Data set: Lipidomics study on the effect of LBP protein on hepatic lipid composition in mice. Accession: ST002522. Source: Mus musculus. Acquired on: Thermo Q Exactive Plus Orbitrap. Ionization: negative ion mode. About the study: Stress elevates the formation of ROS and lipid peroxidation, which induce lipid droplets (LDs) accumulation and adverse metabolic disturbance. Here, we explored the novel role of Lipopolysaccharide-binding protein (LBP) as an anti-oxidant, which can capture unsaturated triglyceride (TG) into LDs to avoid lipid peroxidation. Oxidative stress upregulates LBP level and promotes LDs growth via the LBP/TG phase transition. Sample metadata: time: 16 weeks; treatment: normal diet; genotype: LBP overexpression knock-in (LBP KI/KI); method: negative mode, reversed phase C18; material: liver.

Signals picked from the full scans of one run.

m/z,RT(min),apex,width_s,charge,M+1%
844.449,7.71,8.1e4,7,-,-
974.406,7.71,7.4e4,10,-,-
942.457,7.71,6.9e4,7,-,-
325.860,7.71,5.5e4,188,-,-
214.143,7.71,4.7e4,29,-,-
460.328,7.71,4.2e4,15,-,-
874.481,7.73,2.6e5,10,-,-
1032.437,7.73,1.9e5,10,1,57
890.445,7.73,1.8e5,10,1,54
906.419,7.73,1.2e5,7,1,63
864.452,7.73,1.2e5,7,-,-
926.443,7.73,1.1e5,7,1,44
201.623,7.73,9.2e4,8,-,-
948.421,7.73,8.8e4,12,-,-
904.461,7.73,7.8e4,7,-,-
912.438,7.73,7.4e4,12,1,75
893.532,7.73,6.6e4,5,-,-
951.416,7.73,5.7e4,7,-,-
1110.381,7.73,5.5e4,5,-,-
201.875,7.73,4.6e4,8,-,-
492.359,7.73,4.2e4,14,-,-
748.509,7.75,2.5e5,7,1,40
954.422,7.75,6.4e4,7,-,-
1168.410,7.75,6.0e4,8,-,-
866.452,7.75,5.6e4,8,-,-
970.405,7.75,5.3e4,5,-,-
232.913,7.75,5.0e4,10,-,-
334.895,7.75,4.8e4,145,-,-
201.629,7.75,4.7e4,10,-,-
875.485,7.77,2.3e5,8,1,34
820.566,7.77,7.7e4,10,-,-
395.891,7.77,6.3e4,45,-,-
313.200,7.77,5.4e4,22,-,-
990.460,7.77,5.2e4,8,-,-
243.086,7.77,4.5e4,11,-,-
734.472,7.80,3.1e5,7,1,41
866.512,7.80,2.4e5,8,1,53
854.490,7.80,1.6e5,8,-,-
934.500,7.80,1.2e5,8,-,-
341.267,7.80,5.5e4,22,-,-
790.498,7.84,1.8e5,6,-,-
793.497,7.84,1.7e5,7,-,-
215.020,7.84,1.6e5,341,-,-
314.240,7.84,9.0e4,5,-,-
1094.410,7.84,8.8e4,11,-,-
214.950,7.84,6.7e4,88,-,-
214.629,7.87,3.7e5,5,-,-
957.438,7.87,3.5e5,7,1,73
1129.462,7.87,3.3e5,8,1,71
214.385,7.87,3.2e5,5,-,-
1010.530,7.87,3.1e5,10,1,54
1025.424,7.87,3.0e5,7,1,58
977.465,7.87,2.6e5,5,-,-
955.482,7.87,2.6e5,5,-,-
999.445,7.87,2.4e5,5,-,-
736.488,7.87,2.1e5,10,-,-
1123.443,7.87,2.1e5,8,1,54
214.635,7.87,1.7e5,5,-,-
1197.447,7.87,1.5e5,5,-,-
1009.467,7.87,1.5e5,11,-,-
1078.516,7.87,1.2e5,8,-,-
943.492,7.87,1.1e5,11,-,-
341.106,7.87,1.0e5,43,-,-
241.179,7.87,9.8e4,13,-,-
267.195,7.87,9.6e4,26,-,-
239.091,7.87,9.4e4,11,-,-
215.065,7.87,7.3e4,92,-,-
983.457,7.89,2.4e5,12,1,55
287.221,7.89,1.5e5,55,-,-
299.917,7.89,1.4e5,225,-,-
343.247,7.89,1.4e5,30,-,-
299.257,7.89,1.4e5,117,-,-
242.174,7.89,1.1e5,35,-,-
232.930,7.89,1.1e5,18,-,-
864.525,7.89,1.0e5,8,-,-
377.083,7.89,9.7e4,21,-,-
211.132,7.89,9.6e4,25,-,-
219.085,7.89,9.5e4,10,-,-
236.104,7.89,7.1e4,21,-,-
301.544,7.91,3.4e5,11,-,-
387.112,7.91,1.6e5,42,-,-
243.158,7.91,1.3e5,41,-,-
272.229,7.91,8.4e4,36,-,-
298.245,7.91,8.4e4,62,-,-
243.060,7.91,8.2e4,40,-,-
213.148,7.91,7.5e4,19,-,-
897.465,7.93,3.6e5,7,-,-
814.512,7.93,1.4e5,7,-,-
965.453,7.93,1.2e5,6,-,-
228.158,7.93,6.2e4,11,-,-
281.174,7.93,6.1e4,37,-,-
1013.487,7.96,2.5e5,7,-,-
215.090,7.96,1.4e5,73,-,-
227.127,7.96,1.3e5,40,-,-
1223.462,7.96,8.5e4,6,-,-
227.091,7.96,7.7e4,59,-,-
588.894,7.96,6.6e4,11,-,-
289.127,7.96,6.4e4,43,-,-
220.882,7.98,2.9e5,7,-,-
941.488,7.98,2.4e5,8,-,-
221.133,7.98,1.6e5,7,-,-
220.889,7.98,1.2e5,6,-,-
968.502,7.98,1.1e5,6,-,-
1052.447,7.98,1.0e5,10,-,-
213.075,7.98,9.6e4,15,-,-
910.500,8.00,1.7e5,10,-,-
241.143,8.00,9.3e4,73,-,-
255.158,8.00,8.7e4,68,-,-
307.189,8.00,8.5e4,36,-,-
467.239,8.00,5.3e4,26,-,-
208.378,8.03,3.3e5,7,-,-
963.471,8.03,3.1e5,7,-,-
1105.463,8.03,2.3e5,7,-,-
1031.459,8.03,2.3e5,7,-,-
933.438,8.03,2.1e5,6,1,57
1001.425,8.03,2.0e5,7,1,82
911.503,8.03,1.7e5,10,-,-
208.629,8.03,1.7e5,7,-,-
208.384,8.03,1.6e5,6,-,-
1099.444,8.03,1.5e5,6,-,-
917.480,8.03,1.3e5,8,1,47
959.457,8.03,1.1e5,11,-,-
960.460,8.03,1.1e5,8,-,-
931.482,8.03,1.1e5,6,-,-
229.106,8.03,7.5e4,42,-,-
217.106,8.03,7.0e4,42,-,-
203.091,8.03,5.3e4,37,-,-
891.472,8.05,2.9e5,7,1,28
850.481,8.05,2.5e5,8,1,45
940.450,8.05,2.0e5,8,-,-
1053.447,8.05,1.2e5,8,-,-
276.797,8.05,1.0e5,6,-,-
866.445,8.05,1.0e5,7,-,-
719.483,8.07,3.4e5,7,1,41
694.426,8.07,2.9e5,6,-,-
831.494,8.10,9.7e4,11,-,-
909.546,8.12,2.5e5,7,1,57
1063.489,8.12,1.7e5,8,-,-
710.473,8.12,1.7e5,7,-,-
900.571,8.12,1.3e5,15,-,-
1131.475,8.12,1.0e5,7,-,-
207.064,8.12,7.9e4,39,-,-
769.498,8.14,4.0e5,6,1,38
1004.503,8.14,3.8e5,7,1,66
790.509,8.14,3.0e5,7,1,50
895.530,8.14,2.7e5,7,-,-
998.485,8.14,2.2e5,6,-,-
930.496,8.14,2.0e5,8,1,56
200.135,8.14,1.9e5,7,-,-
1072.489,8.14,1.6e5,10,-,-
946.469,8.14,1.5e5,7,-,-
230.027,8.14,1.5e5,105,-,-
1014.457,8.14,1.4e5,6,-,-
852.503,8.14,1.3e5,6,-,-
214.882,8.14,1.2e5,7,-,-
926.488,8.14,1.1e5,13,-,-
942.463,8.14,9.2e4,18,-,-
740.519,8.14,9.0e4,5,-,-
248.898,8.14,7.7e4,37,-,-
390.868,8.14,7.0e4,36,-,-
241.024,8.14,6.1e4,42,-,-
1066.473,8.17,1.2e5,11,-,-
493.239,8.17,1.2e5,51,-,-
215.986,8.17,6.7e4,17,-,-
201.148,8.17,6.4e4,35,-,-
257.210,8.17,5.6e4,15,-,-
215.163,8.17,5.4e4,36,-,-
840.527,8.19,2.7e5,7,1,75
908.512,8.19,2.3e5,7,-,-
922.477,8.19,1.9e5,10,-,-
980.513,8.19,1.8e5,6,-,-
1048.500,8.19,1.6e5,7,-,-
1122.505,8.19,1.6e5,7,-,-
212.639,8.19,1.5e5,7,-,-
214.998,8.19,1.4e5,17,-,-
1116.488,8.19,1.2e5,10,-,-
976.497,8.19,1.1e5,8,-,-
780.475,8.19,8.9e4,8,-,-
212.890,8.19,8.2e4,10,-,-
313.200,8.19,7.2e4,24,-,-
346.016,8.19,6.9e4,35,-,-
916.458,8.19,6.7e4,7,-,-
271.005,8.19,6.6e4,38,-,-
403.261,8.19,5.9e4,8,-,-
341.267,8.19,5.6e4,28,-,-
219.843,8.19,4.3e4,11,-,-
862.554,8.21,3.8e5,7,1,59
1054.518,8.21,2.6e5,7,1,69
876.571,8.21,2.0e5,6,-,-
280.936,8.21,1.4e5,33,-,-
764.519,8.21,1.3e5,8,-,-
206.135,8.21,1.1e5,6,-,-
765.573,8.21,7.6e4,6,-,-
848.465,8.21,7.1e4,6,-,-
309.169,8.21,6.5e4,22,-,-
1028.446,8.21,5.7e4,14,-,-
297.205,8.21,4.6e4,18,-,-
443.863,8.21,4.3e4,8,-,-
1028.502,8.23,3.0e5,6,1,57
954.498,8.23,1.7e5,7,-,-
471.329,8.23,1.6e5,38,-,-
258.914,8.23,1.4e5,40,-,-
876.499,8.23,1.1e5,13,-,-
221.153,8.23,7.8e4,22,-,-
527.356,8.23,6.7e4,15,-,-
239.948,8.23,6.2e4,26,-,-
966.467,8.23,5.4e4,13,-,-
267.142,8.23,4.3e4,31,-,-
940.449,8.26,3.0e5,7,1,61
1008.437,8.26,1.5e5,7,-,-
950.406,8.26,5.0e4,7,-,-
300.900,8.26,4.7e4,8,-,-
866.447,8.28,2.1e5,7,-,-
211.881,8.28,1.5e5,8,-,-
513.340,8.28,6.0e4,18,-,-
279.855,8.28,5.4e4,10,-,-
506.332,8.28,5.0e4,18,-,-
828.476,8.30,2.1e5,8,1,52
229.872,8.30,8.9e4,33,-,-
881.472,8.33,3.6e5,6,1,37
602.479,8.33,2.3e5,6,-,-
996.509,8.33,1.9e5,7,-,-
686.473,8.33,1.5e5,11,-,-
921.547,8.33,1.5e5,10,-,-
875.458,8.33,8.5e4,6,-,-
733.477,8.35,1.8e5,7,-,-
732.478,8.35,9.0e4,6,-,-
339.252,8.35,7.0e4,33,-,-
239.091,8.35,6.4e4,33,-,-
956.512,8.38,2.7e5,7,1,54
972.486,8.38,2.0e5,6,-,-
952.500,8.38,1.7e5,6,-,-
1092.486,8.38,1.5e5,8,-,-
910.513,8.38,1.2e5,6,-,-
1108.459,8.38,1.1e5,6,-,-
766.534,8.38,1.0e5,6,-,-
978.504,8.38,1.0e5,7,1,56
271.153,8.38,8.0e4,18,-,-
371.898,8.38,8.0e4,21,-,-
1088.476,8.38,5.8e4,7,-,-
267.071,8.38,4.3e4,15,-,-
816.527,8.40,4.0e5,7,1,47
1024.499,8.40,2.2e5,7,1,54
1098.504,8.40,2.1e5,8,1,61
206.639,8.40,1.7e5,6,-,-
878.517,8.40,1.6e5,6,-,-
1040.473,8.40,1.4e5,6,-,-
1166.489,8.40,1.1e5,6,-,-
843.541,8.40,1.1e5,10,-,-
1020.490,8.40,8.8e4,6,-,-
206.890,8.40,8.1e4,8,-,-
817.480,8.40,8.0e4,6,-,-
569.333,8.40,7.8e4,22,-,-
968.480,8.40,7.3e4,13,-,-
225.958,8.40,7.3e4,19,-,-
243.195,8.40,5.1e4,17,-,-
215.030,8.40,4.8e4,8,-,-
228.797,8.40,4.4e4,20,-,-
205.070,8.40,4.3e4,11,-,-
880.526,8.42,2.2e5,6,1,46
763.554,8.42,1.9e5,6,-,-
909.545,8.42,1.3e5,8,-,-
839.500,8.42,8.2e4,7,-,-
267.195,8.42,7.2e4,14,-,-
214.953,8.42,5.1e4,21,-,-
1007.503,8.44,3.0e5,6,1,45
953.535,8.44,2.4e5,7,-,-
333.133,8.44,1.3e5,29,-,-
314.240,8.44,8.1e4,38,-,-
848.461,8.47,3.4e5,6,-,-
916.450,8.47,1.8e5,7,-,-
778.564,8.47,1.7e5,6,1,45
842.446,8.47,9.5e4,7,-,-
910.433,8.47,9.0e4,7,-,-
247.808,8.47,8.6e4,22,-,-
468.893,8.47,6.6e4,8,-,-
225.148,8.47,5.1e4,22,-,-
390.889,8.47,4.6e4,10,-,-
327.252,8.47,4.6e4,15,-,-
850.472,8.47,4.3e4,7,-,-
498.845,8.47,4.2e4,18,-,-
491.356,8.49,2.1e5,65,-,-
966.466,8.49,1.7e5,7,1,63
301.540,8.49,1.2e5,6,-,-
1034.453,8.49,1.1e5,6,-,-
944.558,8.49,1.1e5,8,1,59
508.872,8.49,7.7e4,15,-,-
524.845,8.49,6.7e4,25,-,-
269.174,8.49,6.3e4,25,-,-
536.880,8.49,5.5e4,12,-,-
1102.438,8.49,5.2e4,8,-,-
219.843,8.49,4.5e4,11,-,-
898.477,8.51,3.8e5,7,1,46
784.509,8.51,2.2e5,11,1,52
892.461,8.51,1.1e5,10,-,-
588.895,8.51,9.8e4,14,-,-
306.917,8.51,9.2e4,24,-,-
436.875,8.51,8.8e4,11,-,-
820.460,8.51,8.4e4,8,-,-
322.902,8.51,7.8e4,24,-,-
442.891,8.51,7.7e4,14,-,-
368.887,8.51,7.6e4,12,-,-
374.904,8.51,7.5e4,22,-,-
236.013,8.51,6.8e4,22,-,-
960.449,8.51,6.8e4,10,-,-
238.930,8.51,6.4e4,21,-,-
1399.804,8.51,5.5e4,6,-,-
888.445,8.51,5.5e4,6,-,-
262.878,8.51,5.3e4,8,-,-
325.860,8.51,5.2e4,14,-,-
504.862,8.51,5.0e4,14,-,-
384.872,8.51,4.6e4,18,-,-
940.449,8.54,1.4e5,6,-,-
842.488,8.54,1.3e5,8,1,42
906.543,8.54,1.1e5,10,-,-
456.858,8.54,1.1e5,14,-,-
582.877,8.54,1.0e5,22,-,-
276.797,8.54,1.0e5,11,-,-
598.851,8.54,1.0e5,14,-,-
1008.438,8.54,8.3e4,6,-,-
435.891,8.54,8.1e4,33,-,-
934.433,8.54,8.1e4,6,-,-
239.127,8.54,7.2e4,35,-,-
400.907,8.54,6.2e4,10,-,-
214.992,8.54,6.0e4,17,-,-
300.900,8.54,6.0e4,8,-,-
592.833,8.54,5.4e4,11,-,-
510.878,8.54,4.8e4,11,-,-
650.864,8.54,4.6e4,15,-,-
296.229,8.54,4.2e4,10,-,-
520.906,8.56,1.6e5,15,-,-
214.998,8.56,1.2e5,10,-,-
335.889,8.56,8.9e4,32,-,-
205.024,8.56,5.3e4,25,-,-
790.511,8.58,2.3e5,6,-,-
930.499,8.58,1.8e5,6,1,52
998.487,8.58,1.6e5,8,-,-
1014.459,8.58,1.4e5,4,-,-
1066.473,8.58,1.3e5,6,-,-
792.512,8.58,1.1e5,8,-,-
200.135,8.58,1.1e5,6,-,-
942.467,8.58,9.9e4,6,-,-
384.859,8.58,7.8e4,32,-,-
1134.460,8.58,7.6e4,7,-,-
402.882,8.58,7.6e4,25,-,-
439.886,8.58,7.4e4,25,-,-
241.179,8.58,5.7e4,10,-,-
299.000,8.58,5.5e4,18,-,-
215.986,8.58,4.6e4,7,-,-
796.509,8.61,3.8e5,7,1,65
299.184,8.61,5.7e4,13,-,-
1122.505,8.63,2.9e5,7,-,-
1048.501,8.65,3.6e5,11,1,49
908.514,8.65,3.4e5,11,-,-
924.556,8.65,1.8e5,6,-,-
976.502,8.65,1.6e5,11,-,-
212.896,8.67,3.2e5,7,-,-
934.521,8.67,2.7e5,13,1,67
964.535,8.67,2.3e5,10,1,79
283.189,8.67,2.1e5,189,-,-
213.111,8.67,1.9e5,18,-,-
327.215,8.67,1.7e5,42,-,-
215.020,8.67,1.6e5,60,-,-
1792.085,8.67,1.5e5,7,-,-
285.906,8.67,8.0e4,28,-,-
225.111,8.67,8.0e4,60,-,-
221.153,8.67,7.1e4,18,-,-
1002.510,8.70,1.5e5,11,-,-
970.506,8.70,1.2e5,10,-,-
316.255,8.70,1.2e5,10,-,-
1037.487,8.70,1.1e5,7,-,-
219.085,8.70,1.1e5,22,-,-
221.023,8.72,2.7e5,18,-,-
1064.474,8.72,2.3e5,11,-,-
932.463,8.72,2.2e5,7,1,68
214.996,8.72,1.8e5,206,-,-
229.636,8.72,1.0e5,7,-,-
293.210,8.72,9.3e4,19,-,-
275.148,8.72,7.9e4,28,-,-
460.327,8.72,7.3e4,19,-,-
724.489,8.75,2.3e5,5,-,-
379.266,8.75,1.5e5,84,-,-
658.397,8.75,1.2e5,22,-,-
361.161,8.75,1.1e5,17,-,-
807.496,8.75,1.1e5,18,-,-
236.103,8.75,8.5e4,22,-,-
219.149,8.75,7.8e4,5,-,-
226.799,8.77,2.5e5,24,-,-
1682.128,8.77,1.6e5,7,-,-
1074.515,8.77,1.5e5,5,1,73
936.529,8.77,1.2e5,5,-,-
202.013,8.77,9.1e4,30,-,-
314.239,8.77,7.1e4,11,-,-
1080.531,8.79,2.8e5,5,1,75
1006.528,8.79,2.3e5,5,1,44
239.901,8.79,2.3e5,24,-,-
788.516,8.79,2.0e5,8,-,-
219.143,8.79,1.9e5,7,-,-
1022.503,8.79,1.6e5,7,-,-
1013.493,8.79,1.2e5,7,-,-
